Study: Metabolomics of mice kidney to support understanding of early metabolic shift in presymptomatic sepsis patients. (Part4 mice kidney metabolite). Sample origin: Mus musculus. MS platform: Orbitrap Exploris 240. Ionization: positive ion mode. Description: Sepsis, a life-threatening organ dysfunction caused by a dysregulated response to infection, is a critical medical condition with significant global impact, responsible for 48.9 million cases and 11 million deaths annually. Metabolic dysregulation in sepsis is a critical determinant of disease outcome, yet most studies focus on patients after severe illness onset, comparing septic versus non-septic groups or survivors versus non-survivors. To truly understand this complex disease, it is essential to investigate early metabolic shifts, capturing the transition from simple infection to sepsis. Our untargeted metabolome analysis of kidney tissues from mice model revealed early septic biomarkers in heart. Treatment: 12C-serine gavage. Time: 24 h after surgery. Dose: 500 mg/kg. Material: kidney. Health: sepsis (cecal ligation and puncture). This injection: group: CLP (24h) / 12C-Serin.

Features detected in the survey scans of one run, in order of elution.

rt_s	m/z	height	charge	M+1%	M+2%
342	331.198	3.8e5	-	-	-
342	659.025	3.2e5	3	118	-
342	137.046	3.0e5	-	-	-
342	251.078	2.8e5	-	-	-
342	373.208	2.6e5	-	-	-
343	252.158	7.6e5	-	-	-
343	510.236	4.4e5	2	52	-
343	402.271	3.9e5	-	-	-
343	334.197	3.8e5	-	-	-
343	608.972	3.3e5	3	98	-
343	537.818	3.0e5	-	-	-
343	437.253	2.7e5	-	-	-
343	431.263	2.5e5	-	-	-
343	233.150	1.8e6	1	13	-
343	430.303	4.7e5	-	-	-
343	466.628	3.0e5	3	73	-
343	348.177	2.8e5	-	-	-
343	817.405	2.4e5	1	53	-
344	72.081	1.8e6	-	-	-
344	225.121	1.4e6	-	-	-
344	546.794	7.2e5	2	62	-
344	104.071	6.8e5	-	-	-
344	371.265	6.6e5	-	-	-
344	406.274	6.0e5	2	37	-
344	571.356	4.2e5	-	-	-
344	305.171	4.1e5	2	34	-
344	398.222	4.0e5	2	33	-
344	601.669	3.4e5	3	101	-
344	286.683	3.2e5	-	-	-
344	186.136	2.6e5	-	-	-
345	268.127	1.4e6	-	-	-
345	340.198	1.1e6	1	18	-
345	229.118	1.0e6	-	-	-
345	714.488	9.3e5	1	38	-
345	442.267	8.2e5	-	-	-
345	317.161	5.5e5	-	-	-
345	228.134	4.1e5	-	-	-
345	603.799	3.8e5	2	64	-
345	308.158	3.6e5	-	-	-
345	416.287	3.5e5	-	-	-
345	161.071	3.3e5	-	-	-
345	275.160	2.6e5	-	-	-
345	574.309	2.5e5	-	-	-
345	345.250	1.3e6	1	14	-
345	406.717	8.2e5	2	43	-
345	585.809	8.1e5	2	59	-
345	256.850	6.4e5	3	42	-
345	421.254	6.3e5	-	-	-
345	535.327	5.9e5	2	53	-
345	380.193	3.7e5	-	-	-
345	623.964	3.2e5	3	77	-
345	300.202	2.8e5	-	-	-
345	457.240	2.5e5	-	-	-
346	552.966	1.1e6	3	90	-
346	494.265	1.0e6	2	49	-
346	474.258	7.4e5	2	36	-
346	298.129	5.5e5	-	-	-
346	505.256	5.4e5	2	48	-
346	162.076	3.6e5	-	-	-
346	275.124	2.7e5	-	-	-
346	233.095	2.5e5	-	-	-
347	473.308	1.1e6	1	23	-
347	279.134	1.1e6	1	18	-
347	359.241	1.0e6	-	-	-
347	504.282	9.0e5	1	31	-
347	304.187	4.4e5	-	-	-
347	283.126	3.7e5	-	-	-
347	392.743	3.4e5	-	-	-
347	542.301	3.3e5	2	62	-
347	590.316	3.3e5	-	-	-
347	430.230	3.2e5	-	-	-
347	563.839	3.1e5	-	-	-
347	334.217	3.0e5	-	-	-
347	664.785	2.8e5	2	72	-
347	459.293	2.5e5	-	-	-
347	521.259	2.4e5	1	32	-
347	359.229	2.4e5	-	-	-
347	444.215	2.4e5	-	-	-
347	560.271	2.4e5	2	61	-
347	258.074	1.5e6	-	-	-
347	401.287	1.3e6	-	-	-
347	290.171	7.8e5	-	-	-
347	422.246	6.5e5	3	43	-
347	423.224	6.3e5	-	-	-
347	292.131	5.3e5	-	-	-
347	415.737	3.8e5	2	73	-
347	203.086	3.7e5	-	-	-
347	446.273	2.9e5	-	-	-
347	372.721	2.9e5	2	27	-
347	382.197	2.6e5	-	-	-
347	632.865	2.4e5	-	-	-
347	480.255	2.4e5	-	-	-
347	197.128	2.4e5	-	-	-
348	184.097	1.1e6	-	-	-
348	501.253	5.7e5	1	33	-
348	554.625	5.0e5	3	110	-
348	312.153	4.9e5	-	-	-
348	449.783	4.8e5	-	-	-
348	721.866	4.4e5	2	81	-
348	269.159	4.4e5	-	-	-
348	482.764	4.4e5	2	48	-
348	444.245	4.2e5	-	-	-
348	558.288	3.9e5	-	-	-
348	494.297	3.8e5	-	-	-
348	393.225	3.8e5	-	-	-
348	354.730	3.6e5	-	-	-
348	450.767	3.6e5	2	71	-
348	598.308	3.5e5	2	73	-
348	693.355	3.5e5	2	78	-
348	352.187	3.0e5	-	-	-
348	259.105	2.7e5	-	-	-
348	476.290	2.5e5	-	-	-
349	517.276	2.0e6	2	60	-
349	516.755	1.8e6	2	39	-
349	384.115	1.1e6	-	-	-
349	333.156	5.2e5	-	-	-
349	419.734	4.9e5	2	68	-
349	240.079	4.2e5	-	-	-
349	353.180	4.0e5	-	-	-
349	468.275	3.2e5	2	42	-
349	591.298	2.9e5	2	79	-
349	379.197	2.4e5	-	-	-
349	331.198	1.1e6	1	15	-
349	136.076	9.2e5	-	-	-
349	542.338	6.8e5	3	78	-
349	569.797	6.2e5	2	76	-
349	544.256	5.3e5	-	-	-
349	586.983	4.7e5	-	-	-
349	104.053	4.2e5	-	-	-
349	437.251	4.2e5	-	-	-
349	137.060	3.9e5	-	-	-
349	228.121	3.8e5	-	-	-
349	427.583	3.8e5	-	-	-
349	350.174	3.6e5	-	-	-
349	272.202	3.2e5	-	-	-
349	375.260	2.8e5	-	-	-
349	380.200	2.8e5	-	-	-
349	640.873	2.7e5	2	94	-
349	300.192	2.4e5	-	-	-
350	288.192	1.5e6	1	13	-
350	360.213	1.3e6	-	-	-
350	221.170	9.1e5	-	-	-
350	104.071	8.5e5	-	-	-
350	430.278	8.3e5	1	21	-
350	297.145	8.1e5	-	-	-
350	404.193	7.8e5	1	23	-
350	340.150	6.3e5	-	-	-
350	362.132	5.4e5	-	-	-
350	562.789	5.2e5	2	54	-
350	550.657	5.2e5	3	74	-
350	213.160	4.6e5	-	-	-
350	310.174	3.3e5	-	-	-
350	467.348	2.8e5	-	-	-
350	193.138	2.6e5	-	-	-
351	247.129	1.6e6	-	-	-
351	143.118	9.8e5	-	-	-
351	211.105	6.1e5	-	-	-
351	373.280	5.9e5	-	-	-
351	476.266	5.5e5	-	-	-
351	342.156	5.3e5	-	-	-
351	361.207	4.4e5	-	-	-
351	324.156	3.5e5	-	-	-
351	171.113	3.2e5	-	-	-
351	559.285	3.1e5	1	30	-
351	523.257	1.6e6	2	46	-
351	501.314	1.5e6	1	23	-
351	120.081	1.4e6	-	-	-
351	373.256	1.3e6	1	20	-
351	300.155	6.5e5	-	-	-
351	568.809	6.4e5	2	83	-
351	245.090	6.3e5	-	-	-
351	549.309	6.0e5	2	47	-
351	345.213	5.5e5	-	-	-
351	372.225	5.2e5	-	-	-
351	382.245	4.0e5	-	-	-
351	322.144	3.7e5	-	-	-
351	614.831	3.0e5	-	-	-
351	346.197	2.5e5	-	-	-
352	274.176	1.6e6	1	13	-
352	157.133	1.4e6	-	-	-
352	185.128	9.7e5	-	-	-
352	427.253	9.4e5	-	-	-
352	416.287	6.5e5	-	-	-
352	296.158	4.2e5	-	-	-
352	423.236	4.0e5	-	-	-
352	607.331	3.8e5	2	61	-
352	320.164	3.6e5	-	-	-
352	583.685	3.5e5	3	117	-
352	241.095	3.3e5	-	-	-
352	373.244	3.1e5	-	-	-
352	303.064	2.6e5	-	-	-
353	115.039	1.6e6	-	-	-
353	550.807	6.8e5	2	50	-
353	428.251	6.5e5	-	-	-
353	401.287	6.3e5	1	24	-
353	584.340	6.2e5	3	86	-
353	599.831	4.3e5	2	62	-
353	559.345	4.2e5	1	33	-
353	457.264	3.6e5	-	-	-
353	235.111	3.2e5	-	-	-
